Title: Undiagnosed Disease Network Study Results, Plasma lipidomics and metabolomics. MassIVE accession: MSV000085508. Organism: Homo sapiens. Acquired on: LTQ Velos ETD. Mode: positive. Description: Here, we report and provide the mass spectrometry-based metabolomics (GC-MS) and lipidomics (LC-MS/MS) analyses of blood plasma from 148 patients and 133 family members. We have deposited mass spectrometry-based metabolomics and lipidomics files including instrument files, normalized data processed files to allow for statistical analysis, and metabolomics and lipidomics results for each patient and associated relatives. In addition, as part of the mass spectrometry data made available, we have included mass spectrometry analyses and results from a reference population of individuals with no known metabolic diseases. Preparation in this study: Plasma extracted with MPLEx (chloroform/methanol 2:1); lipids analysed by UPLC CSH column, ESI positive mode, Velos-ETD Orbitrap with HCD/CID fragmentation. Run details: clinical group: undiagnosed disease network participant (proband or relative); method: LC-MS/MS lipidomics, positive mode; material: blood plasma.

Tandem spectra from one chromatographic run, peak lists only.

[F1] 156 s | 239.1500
89.043  2381
132.970  9999
151.115  695
177.043  2490
179.131  243
193.148  226
195.139  495
207.090  971
221.083  1902
222.154  280

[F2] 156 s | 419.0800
90.976  357
104.992  5771
106.093  394
113.072  396
123.042  486
128.954  5683
159.052  276
159.059  296
160.135  383
164.929  524
172.980  2180
186.912  1772
186.995  9999
197.079  686
213.053  505
254.093  4135
254.983  710
255.096  9950
268.999  953
271.094  781
273.956  408
277.840  364
283.008  1277
287.091  799
307.894  355
310.292  352
333.729  376
337.108  384
343.207  709
345.128  983
368.191  423

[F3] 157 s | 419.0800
123.138  381
126.959  842
148.912  564
187.140  504
209.068  339
213.028  472
227.106  384
236.972  9159
253.962  1150
254.937  9999
268.909  9818
270.961  1246
275.161  679
287.028  746
289.040  471
293.072  555
309.043  490
314.957  340
320.984  478
329.074  453
331.107  536
332.940  1965
336.148  724
336.986  6938
345.032  1313
351.019  947
359.179  1194
361.109  854
374.910  2228
383.285  328
385.106  343
387.167  749
401.070  2939
402.084  905
403.150  359
410.691  361

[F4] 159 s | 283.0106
89.031  6479
115.133  206
119.062  228
121.078  204
123.049  842
125.132  223
133.062  9589
137.095  361
139.114  499
146.156  238
151.096  409
157.070  336
165.114  450
167.133  274
177.154  9999
191.106  302
193.081  437
195.180  1103
201.044  2597
205.190  202
207.046  243
208.045  294
209.124  1262
219.133  841
220.950  1313
225.155  751
237.205  664
239.119  1561
240.047  540
250.186  202
251.224  819
255.185  272
265.181  3723
266.167  901

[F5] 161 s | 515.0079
104.992  3340
186.996  9999
268.918  242
268.999  4951

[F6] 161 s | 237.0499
104.081  1006
117.125  209
119.018  1929
137.160  222
160.011  875
163.208  1013
171.112  496
174.114  2793
177.090  334
179.177  484
195.172  481
201.241  219
204.185  414
205.080  9999
219.129  2380

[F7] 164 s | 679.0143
104.992  1133
128.954  261
186.995  4826
268.918  617
268.999  9999
350.918  983

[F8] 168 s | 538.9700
292.917  1442
373.739  654
374.906  9999
409.133  317
451.242  248
455.249  272
456.263  886
456.880  9677
465.247  239
479.164  428
481.087  257
520.359  220
521.297  284
522.367  228

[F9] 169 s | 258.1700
98.089  226
98.961  619
108.924  282
111.085  281
117.032  501
118.027  209
128.051  463
132.064  492
132.981  529
152.031  281
156.023  915
160.018  8373
164.966  208
166.116  260
169.034  626
171.161  486
172.040  271
173.013  601
176.113  3513
180.989  257
183.167  522
186.092  723
194.122  444
197.030  368
198.148  787
213.123  420
214.121  812
215.190  598
216.087  430
222.879  218
226.132  1196
228.979  720
240.135  4909
241.168  9999
244.044  1008

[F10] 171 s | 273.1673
85.116  351
97.050  597
101.014  400
106.938  775
110.054  826
113.927  235
115.072  219
124.078  224
126.060  424
129.025  213
137.104  322
138.859  955
141.105  1504
142.912  787
145.039  2210
147.039  764
164.181  269
165.924  431
173.164  567
174.998  583
185.172  1457
186.232  459
187.086  1138
189.154  1841
191.042  1755
194.946  434
201.137  634
211.141  442
215.117  2026
228.121  951
231.293  701
241.166  2666
243.107  438
245.109  3928
255.241  9999
256.005  1017

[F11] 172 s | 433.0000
98.068  563
98.984  8830
104.992  4471
117.009  1394
125.015  584
128.953  3361
133.085  1421
144.929  785
164.930  1063
186.912  765
186.995  9999
208.953  1925
210.950  2790
221.083  551
265.992  1094
268.066  820
268.896  1126
268.998  1868
292.874  933
321.029  2205
350.114  1391
350.834  1289
351.244  879
377.092  5652
391.142  4923
392.819  947
408.879  694
420.394  572

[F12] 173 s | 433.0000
123.015  422
191.055  370
196.854  688
203.009  352
227.112  438
251.212  436
252.162  358
269.007  3366
276.957  341
295.210  340
296.906  696
318.944  1081
319.866  434
320.929  7441
322.867  2074
327.216  410
335.159  372
345.211  712
347.029  498
350.982  2181
359.181  760
373.105  1305
374.105  501
375.020  405
376.945  4504
387.125  860
389.390  934
391.078  1010
397.287  1177
398.286  1074
401.149  553
406.119  709
414.187  1571
415.173  9999
416.175  5039
424.309  784

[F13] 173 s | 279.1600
120.966  477
123.117  298
137.097  305
146.064  2525
149.023  9999
174.147  254
176.813  261
183.042  261
201.041  248
203.064  299
211.912  323
221.114  256
229.924  3069
239.921  1328
249.905  338
261.145  303
261.220  433

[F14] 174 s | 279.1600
145.949  389
148.985  2815
203.229  212
205.016  9999
243.239  223
261.113  1451

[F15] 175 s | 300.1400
123.083  309
131.994  334
139.055  200
147.151  255
167.971  262
172.223  235
183.227  260
199.936  474
203.202  432
211.151  382
212.105  911
228.111  360
240.047  885
241.108  2272
242.152  633
250.172  276
255.141  443
259.273  430
265.211  496
268.150  449
269.257  337
271.072  379
282.171  3628
283.091  9999

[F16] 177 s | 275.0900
113.060  265
125.057  9999
128.954  1062
143.068  1205
160.084  344
173.024  2707
173.096  254
175.016  378
201.091  705
233.117  511
234.918  215
243.102  281
265.990  634
275.091  1874

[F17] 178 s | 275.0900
125.009  9999
143.016  401
172.998  1104
189.085  409
201.153  226
215.111  215
229.187  325
233.144  495
243.157  511
257.120  1216
258.160  1820

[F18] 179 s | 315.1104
84.990  2193
86.084  409
135.133  309
153.040  723
154.014  467
164.931  924
171.083  291
182.919  434
187.146  1706
195.137  287
201.097  216
215.032  296
241.165  281
254.210  2593
255.092  9999
256.157  2531
257.113  503
269.116  2541
271.202  384
273.166  360
279.226  287
283.073  2903
287.146  805
297.153  4030
298.215  850

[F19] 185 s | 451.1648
331.119  555
377.045  244
386.340  207
387.169  5854
395.055  9999
433.098  5605

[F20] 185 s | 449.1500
260.992  521
328.834  524
337.024  3454
393.086  9999
449.145  1288

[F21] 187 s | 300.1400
95.119  413
121.112  277
126.077  274
128.095  401
154.131  251
164.938  1114
168.085  2013
169.916  238
170.976  231
179.156  383
194.203  607
197.196  274
203.088  286
209.054  261
210.132  491
212.061  229
218.148  544
223.271  606
226.148  425
237.093  310
241.206  377
242.203  673
243.047  274
244.225  382
255.267  1131
256.097  430
258.129  464
259.041  736
264.301  821
265.152  369
268.319  516
272.759  240
280.101  236
281.055  522
282.212  7138
283.053  9999

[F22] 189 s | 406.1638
109.088  262
113.034  266
123.006  214
163.944  338
169.045  346
181.885  882
191.978  765
194.099  334
207.077  222
209.975  9999
211.221  519
223.192  208
237.035  307
256.063  360
295.220  276
301.242  388
306.861  270
318.157  410
321.127  489
329.160  744
335.284  209
337.154  412
339.164  277
344.302  356
346.256  767
348.121  495
350.151  571
353.204  227
362.117  262
365.111  310
370.029  260
374.068  358
378.150  285
387.219  1783
388.159  4562
389.157  2455

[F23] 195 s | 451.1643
331.051  397
387.088  5068
395.004  9999
433.079  4577

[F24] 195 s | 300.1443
83.010  539
84.088  245
99.026  3188
112.020  318
114.104  583
121.096  440
125.035  380
150.069  394
159.208  527
162.190  657
164.934  374
166.139  360
168.152  384
170.151  666
179.875  296
185.136  369
197.185  449
214.262  281
215.043  356
216.927  637
226.251  509
240.211  738
241.153  8827
242.050  468
252.278  332
254.019  405
255.285  594
257.306  327
258.218  388
264.269  476
265.215  1957
268.266  513
269.120  236
282.253  6244
283.185  9999
291.888  712

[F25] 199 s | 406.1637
96.970  275
98.958  439
138.994  280
163.922  563
182.064  757
192.098  1349
194.840  375
210.012  9999
211.060  527
215.149  270
221.108  271
283.175  334
284.808  1126
294.324  312
306.122  336
320.956  539
339.132  330
343.967  274
345.277  851
346.121  572
347.293  1125
351.957  302
361.873  279
365.095  1348
369.659  420
370.375  1269
371.134  467
373.195  415
374.339  452
378.271  688
379.262  414
383.105  341
387.464  1616
388.206  5973
389.145  4240
390.016  288

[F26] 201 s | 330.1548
86.107  543
123.061  796
124.030  787
126.051  271
141.139  331
145.083  931
151.981  361
155.083  426
165.062  450
167.104  507
175.011  600
186.078  2546
187.020  365
198.102  464
201.098  868
207.009  9999
227.197  561
231.256  491
242.024  371
254.028  1114
259.249  334
267.125  699
269.312  904
270.138  5517
271.100  2450
272.230  1171
275.115  714
283.205  276
284.209  453
294.177  900
295.135  455
298.122  751
300.300  402
311.245  1033
312.207  2514
313.181  5703

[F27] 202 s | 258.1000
62.889  481
85.965  1493
95.026  546
98.887  2551
108.010  365
114.123  417
122.160  651
125.010  474
129.997  843
137.980  470
142.087  637
144.078  509
155.073  1715
156.121  462
163.028  623
165.069  584
170.167  1470
171.140  341
176.044  486
186.184  629
187.146  503
195.973  2448
197.151  387
198.087  674
199.062  2539
211.108  493
212.080  476
213.142  1788
216.053  754
217.139  1111
223.181  1263
226.183  2463
228.749  1687
230.208  750
240.059  8280
241.129  9999

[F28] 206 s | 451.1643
331.113  428
387.182  5131
395.058  9999
433.103  4572

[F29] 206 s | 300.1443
99.129  372
100.098  678
106.129  336
114.090  909
116.093  349
123.109  2602
124.925  329
139.153  353
147.936  483
154.158  523
160.175  1665
168.065  1496
169.150  357
179.059  480
193.205  535
203.240  494
207.139  477
215.067  259
218.166  315
221.169  256
222.146  345
223.015  665
234.207  308
237.284  416
240.938  1836
254.281  2510
255.290  2262
256.103  759
256.884  827
258.214  325
264.296  294
265.290  788
268.209  647
272.210  723
282.349  8137
283.235  9999

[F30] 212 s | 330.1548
85.068  815
145.119  839
165.211  253
169.069  340
175.034  819
183.147  329
186.041  1752
187.120  502
207.218  9999
211.201  268
212.963  251
231.185  227
241.276  220
245.065  238
251.099  270
253.000  729
253.959  389
257.253  439
258.071  832
267.124  459
268.278  923
270.122  884
271.223  5517
272.241  972
274.264  210
284.283  236
295.142  281
298.112  212
301.776  254
311.250  382
312.229  1888
313.121  2214
